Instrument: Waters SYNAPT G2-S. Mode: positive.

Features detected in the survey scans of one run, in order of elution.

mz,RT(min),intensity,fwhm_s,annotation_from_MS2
215.971,1.05,2.2e3,17,
219.017,1.05,2.2e3,12,
613.159,1.05,2.0e3,15,
161.960,1.05,1.9e3,12,
355.073,1.05,1.6e3,20,
136.076,1.11,2.1e4,15,
119.049,1.11,1.3e4,15,
165.054,1.11,1.2e4,15,
147.044,1.11,8.6e3,15,
123.044,1.11,6.5e3,15,
182.081,1.11,5.5e3,15,
388.019,1.11,2.4e3,15,
255.091,1.11,2.3e3,15,
123.055,1.19,5.0e5,17,
267.058,1.19,2.1e4,17,
113.035,1.19,5.8e3,20,
106.029,1.19,3.9e3,20,
150.981,1.19,2.9e3,17,
238.974,1.19,2.8e3,17,
329.027,1.19,2.3e3,17,
225.966,1.19,2.3e3,17,
239.981,1.19,1.7e3,17,
315.997,1.19,1.6e3,20,
358.008,1.19,1.6e3,17,
176.065,1.33,5.2e3,17,
132.102,1.33,4.3e3,17,
156.981,1.33,2.4e3,17,
175.977,1.39,6.5e3,17,
217.987,1.39,6.2e3,17,
157.966,1.39,3.9e3,17,
203.022,1.39,2.6e3,17,
149.020,1.39,2.1e3,17,
161.961,1.39,1.9e3,17,
113.976,1.39,1.8e3,17,
131.951,1.39,1.7e3,28,
247.048,1.39,1.7e3,12,
203.972,1.39,1.6e3,20,
132.080,1.39,1.6e3,48,
129.971,1.39,1.6e3,25,
136.039,1.47,1.2e4,20,
175.048,1.47,8.0e3,20,
154.050,1.47,3.8e3,20,
276.144,1.47,2.4e3,15,
209.927,1.47,2.1e3,60,
117.935,1.47,2.1e3,40,
137.046,1.52,6.8e5,17,
291.069,1.52,7.5e4,17,
159.028,1.52,2.6e4,20,
559.148,1.52,2.2e4,17,C20H24N8NaO10+
269.087,1.52,2.0e4,17,
152.057,1.52,1.9e4,17,
153.066,1.52,1.7e4,20,
119.035,1.52,1.6e4,17,
110.035,1.52,1.4e4,17,
218.138,1.52,8.4e3,17,
262.986,1.52,8.3e3,17,
220.998,1.52,6.7e3,17,
140.068,1.52,6.5e3,57,
307.043,1.52,6.5e3,20,
249.978,1.52,5.4e3,17,
174.993,1.52,4.4e3,17,
191.973,1.52,4.3e3,17,
313.051,1.52,4.2e3,20,
426.045,1.52,4.1e3,17,
321.998,1.52,3.0e3,17,
208.975,1.52,2.7e3,17,
135.030,1.52,2.5e3,17,
411.079,1.52,2.2e3,17,
120.019,1.52,2.2e3,17,
368.004,1.52,1.8e3,15,
281.106,1.58,4.4e3,15,
303.087,1.58,1.7e3,15,
268.103,1.66,2.3e4,13,
160.075,1.66,9.1e3,17,
136.062,1.72,3.0e4,13,
262.164,1.72,1.2e4,17,CAR 5:0;O; C12H23NO5 [M+H]+
188.070,1.80,4.8e4,41,
146.060,1.80,2.1e4,41,
478.104,1.80,1.5e4,13,
144.081,1.80,7.7e3,45,
151.922,1.80,3.5e3,62,
170.060,1.80,3.2e3,50,
141.958,1.80,1.9e3,362,
143.073,1.80,1.8e3,65,
153.041,1.86,1.3e4,13,
261.130,1.86,7.2e3,17,
120.081,1.94,1.1e6,15,
103.054,1.94,1.2e5,15,
166.086,1.94,7.2e4,15,
118.065,1.94,3.3e4,15,
276.180,1.94,2.0e4,15,
290.159,1.94,7.7e3,20,
186.105,1.94,5.1e3,15,
230.096,1.94,3.6e3,15,
241.104,1.94,3.3e3,12,
117.057,1.94,1.6e3,28,
217.104,2.00,3.9e4,12,
220.117,2.00,1.0e4,12,
202.107,2.00,4.3e3,12,
319.134,2.00,3.8e3,16,
302.195,2.00,3.7e3,12,
132.102,2.00,2.1e3,20,
305.156,2.05,6.7e4,25,
229.154,2.05,2.0e4,16,
116.071,2.05,1.1e4,16,
173.079,2.05,7.0e3,24,
551.279,2.05,1.9e3,12,
188.071,2.14,4.2e4,12,
316.211,2.14,3.4e4,20,
195.036,2.14,2.2e4,17,
231.120,2.14,4.7e3,20,
300.196,2.14,4.5e3,17,
421.215,2.14,2.6e3,17,
157.083,2.14,2.5e3,17,
379.206,2.14,1.9e3,17,
263.138,2.20,4.9e3,20,
187.096,2.20,3.3e3,24,
363.216,2.20,2.3e3,29,
407.237,2.20,2.0e3,22,
311.146,2.20,2.0e3,25,
193.137,2.20,1.7e3,13,
360.195,2.20,1.6e3,29,
349.182,2.28,1.1e5,12,
327.199,2.28,8.3e3,20,
371.226,2.28,4.0e3,17,
162.055,2.28,3.7e3,24,
319.173,2.28,2.8e3,17,
133.086,2.28,2.3e3,22,
204.060,2.34,3.4e3,20,
182.078,2.34,1.9e3,13,
285.123,2.42,2.1e3,17,
302.149,2.42,1.8e3,20,
213.109,2.42,1.8e3,25,
467.187,2.42,1.6e3,20,
437.234,2.48,1.4e5,12,
179.064,2.48,1.3e4,17,
215.125,2.48,8.9e3,17,
234.149,2.48,5.4e3,12,
453.206,2.48,4.9e3,25,
416.255,2.48,3.8e3,17,
302.195,2.53,9.5e3,12,
118.065,2.53,5.1e3,15,
365.230,2.67,8.1e3,13,
379.209,2.67,4.4e3,17,
267.131,2.67,2.0e3,28,
225.109,2.75,7.0e3,17,
146.060,2.75,4.1e3,17,C9H8NO+
347.219,2.81,2.1e3,28,
329.210,2.89,3.9e3,20,
311.199,2.89,2.3e3,24,
196.094,2.95,5.7e3,17,
349.235,2.95,2.0e3,25,
331.225,2.95,1.7e3,24,
316.211,3.01,3.5e4,12,
158.118,3.01,1.9e3,28,
250.153,3.09,8.1e3,17,
186.112,3.09,3.1e3,24,
269.189,3.09,2.8e3,15,
405.222,3.09,2.1e3,28,
120.081,3.28,9.4e3,17,
221.074,3.28,4.3e3,20,
363.215,3.42,1.2e4,17,
239.089,3.48,6.1e3,15,
273.167,3.56,5.0e3,16,
229.141,3.62,3.2e3,25,
191.940,3.70,3.4e3,308,
165.048,3.75,1.2e4,25,
181.933,3.83,1.9e3,251,
113.964,3.89,1.1e4,357,
241.068,4.22,2.8e4,13,
185.115,4.22,5.7e3,16,
347.184,4.22,5.5e3,15,
755.362,4.30,1.9e3,15,
179.064,4.36,1.2e4,16,
192.948,4.36,2.2e3,226,
236.938,4.42,3.1e3,231,
195.912,4.83,9.8e3,283,
309.936,4.83,1.8e3,182,
195.099,4.97,4.1e3,16,
229.141,5.10,2.4e4,13,
167.917,5.10,3.4e3,239,
158.961,5.10,2.3e3,276,
268.910,5.16,7.7e3,234,
218.928,5.16,3.5e3,214,
208.943,5.24,4.1e3,243,
137.987,5.43,1.0e4,279,
126.971,5.43,2.4e3,280,
114.971,5.43,1.8e3,238,
190.933,5.49,9.8e3,258,
250.899,5.49,2.5e3,222,
755.370,5.57,2.7e3,28,
245.894,5.63,3.6e3,219,
233.078,5.71,5.1e3,15,
290.857,5.77,2.3e3,190,
273.167,5.96,1.5e4,20,
596.296,6.24,2.3e3,29,
848.375,6.24,2.2e3,38,
846.923,6.24,1.6e3,16,
780.549,6.53,4.0e3,42,
762.501,6.53,1.7e3,71,
828.546,6.59,6.3e3,33,
505.310,6.59,3.8e3,29,
527.294,6.59,3.1e3,21,
233.078,6.59,2.1e3,21,
480.275,6.67,3.5e5,16,
462.265,6.67,1.8e5,16,
538.277,6.67,1.7e5,16,
498.285,6.67,9.0e4,21,
554.243,6.67,5.5e4,21,
560.259,6.67,4.3e4,16,
337.251,6.67,2.1e4,16,
569.207,6.67,2.1e4,16,
520.267,6.67,2.0e4,16,
570.212,6.67,1.5e4,25,
450.265,6.67,9.6e3,21,
574.212,6.67,8.6e3,16,
483.276,6.67,6.2e3,16,
126.022,6.67,5.9e3,16,
551.197,6.67,5.4e3,25,
279.155,6.67,4.9e3,21,
533.187,6.67,2.6e3,16,
687.331,6.67,1.7e3,33,
460.376,6.73,6.4e3,29,
458.361,6.73,3.0e3,21,
489.315,6.73,2.3e3,21,
496.269,6.79,6.2e4,21,C26H42NO6S+
536.261,6.79,4.3e4,16,C26H43NO7S [M+Na]+
363.215,6.79,3.2e4,21,C21H31O5+
478.259,6.79,2.5e4,16,
514.280,6.79,2.1e4,12,
558.243,6.79,1.5e4,16,
460.249,6.79,1.2e4,16,
499.299,6.79,7.7e3,12,
567.192,6.79,4.0e3,29,
568.198,6.79,3.9e3,21,
287.199,6.79,3.4e3,26,
291.156,6.79,2.0e3,26,
810.588,6.79,1.8e3,76,
503.297,6.88,1.8e4,17,
485.286,6.88,1.2e4,17,
525.279,6.88,8.3e3,17,
513.315,6.88,7.5e3,17,
441.297,6.88,6.5e3,17,
315.177,6.88,6.3e3,24,
467.276,6.88,2.3e3,17,
465.318,6.88,1.6e3,21,
518.251,6.94,9.0e3,13,
453.295,6.94,4.1e3,26,
407.201,6.94,3.9e3,45,
461.288,7.02,2.4e4,17,
213.146,7.02,9.8e3,21,
395.238,7.02,1.7e3,38,
501.282,7.08,9.1e3,34,
483.271,7.08,5.2e3,21,
501.318,7.08,5.1e3,22,
255.209,7.08,4.9e3,17,
514.307,7.08,3.0e3,21,
230.095,7.08,2.5e3,26,
505.332,7.08,2.3e3,25,
186.105,7.08,2.0e3,26,
489.318,7.16,2.6e4,12,
261.109,7.16,1.8e4,21,
475.337,7.16,1.5e4,21,
471.307,7.16,1.4e4,25,
435.287,7.16,7.1e3,26,
427.318,7.16,5.9e3,26,
417.279,7.16,3.4e3,21,
457.293,7.16,1.6e3,26,
221.114,7.22,6.0e4,17,
391.207,7.22,4.2e4,17,
511.300,7.22,2.5e4,17,
487.303,7.22,9.5e3,21,
455.313,7.22,9.2e3,17,
509.284,7.22,8.4e3,25,
469.292,7.22,6.5e3,21,
671.336,7.22,6.3e3,25,
425.303,7.22,5.0e3,21,
482.288,7.22,4.3e3,16,
409.308,7.22,3.2e3,29,
407.181,7.22,2.7e3,25,
407.292,7.22,2.3e3,38,
405.276,7.22,2.2e3,29,
451.282,7.22,2.0e3,16,
261.146,7.22,1.8e3,29,
355.262,7.28,2.7e5,16,
373.272,7.28,1.9e5,16,
431.275,7.28,1.5e5,16,
391.283,7.28,9.8e4,21,
337.251,7.28,4.7e4,25,
263.163,7.28,3.1e4,16,
181.122,7.28,1.7e4,21,
375.213,7.28,1.6e4,26,
319.241,7.28,1.4e4,29,
159.117,7.28,9.9e3,16,
453.297,7.28,8.8e3,21,
245.153,7.28,8.2e3,25,
199.148,7.28,5.9e3,16,
522.282,7.28,5.7e3,25,
203.143,7.28,5.6e3,33,
133.101,7.28,5.0e3,16,
145.101,7.28,4.8e3,34,
347.182,7.28,4.7e3,21,
173.132,7.28,4.6e3,33,
161.096,7.28,4.6e3,26,
128.062,7.28,4.5e3,38,
227.142,7.28,4.2e3,25,
185.132,7.28,4.1e3,34,
213.163,7.28,4.1e3,16,
161.132,7.28,4.0e3,16,
497.321,7.28,3.9e3,38,
217.158,7.28,3.7e3,29,
141.070,7.28,3.4e3,38,
131.085,7.28,2.9e3,43,
175.148,7.28,2.9e3,47,
143.085,7.28,2.9e3,34,
157.101,7.28,2.8e3,38,
147.117,7.28,2.8e3,33,
165.070,7.28,2.7e3,38,
115.054,7.28,2.7e3,50,
171.117,7.28,2.6e3,42,
129.069,7.28,2.5e3,21,
169.101,7.28,2.3e3,43,
142.077,7.28,2.3e3,45,
223.148,7.28,2.2e3,38,
135.117,7.28,2.1e3,42,
155.085,7.28,2.0e3,34,
227.179,7.28,1.8e3,38,
197.132,7.28,1.8e3,34,
207.137,7.28,1.8e3,47,
117.069,7.28,1.8e3,47,
241.194,7.28,1.8e3,25,
237.163,7.28,1.7e3,33,
225.164,7.28,1.7e3,37,
177.127,7.28,1.6e3,47,
241.158,7.28,1.6e3,29,
293.225,7.28,1.6e3,21,
429.259,7.37,3.6e4,21,
353.246,7.37,1.8e4,25,
371.256,7.37,1.3e4,25,
544.265,7.37,3.3e3,43,
359.218,7.37,2.9e3,21,
533.184,7.37,1.7e3,25,
462.265,7.43,2.4e5,34,C26H40NO4S+
480.275,7.43,8.3e4,34,
538.278,7.43,6.5e4,34,
498.286,7.43,3.1e4,34,
560.259,7.43,2.7e4,34,
554.244,7.43,2.6e4,34,C26H30F2N9O3+
572.215,7.43,1.5e4,34,
520.267,7.43,1.1e4,34,
457.328,7.43,7.2e3,22,
413.264,7.43,7.2e3,34,
280.109,7.43,7.2e3,29,
250.610,7.43,6.2e3,25,
289.177,7.43,5.7e3,26,
569.209,7.43,4.3e3,29,
377.228,7.43,3.8e3,21,
259.596,7.43,3.6e3,25,
484.247,7.43,3.2e3,37,
260.594,7.43,2.5e3,25,
307.188,7.43,2.3e3,17,
395.253,7.43,2.3e3,25,
183.117,7.43,2.0e3,33,
571.218,7.43,1.9e3,25,
503.261,7.43,1.7e3,29,
473.322,7.51,1.8e4,17,
389.267,7.51,1.5e4,17,
439.318,7.51,8.2e3,22,
485.323,7.51,6.6e3,29,
467.313,7.51,6.5e3,55,
516.296,7.51,5.9e3,34,
209.132,7.51,4.1e3,34,
525.315,7.51,3.7e3,17,
465.265,7.51,3.4e3,25,
421.307,7.51,2.9e3,22,
187.148,7.51,2.6e3,71,
211.147,7.51,2.0e3,50,
275.125,7.51,1.8e3,29,
536.234,7.51,1.6e3,29,
355.262,7.57,2.4e5,17,
373.272,7.57,5.4e4,17,C24H37O3+
277.140,7.57,1.1e4,17,
501.318,7.57,8.8e3,12,
279.156,7.57,8.3e3,21,
351.250,7.57,4.7e3,16,
221.152,7.57,2.3e3,42,
233.153,7.57,2.2e3,45,
247.168,7.57,1.8e3,64,
495.305,7.65,1.5e4,26,
415.321,7.65,9.9e3,21,
469.327,7.65,7.1e3,21,
417.185,7.65,2.1e3,42,
281.109,7.71,9.3e3,17,
387.178,7.71,8.9e3,21,
381.313,7.71,7.5e3,17,
105.070,7.71,5.7e3,17,
141.983,7.71,5.1e3,151,
263.162,7.71,4.6e3,17,
399.323,7.71,3.7e3,12,
555.289,7.71,2.6e3,46,
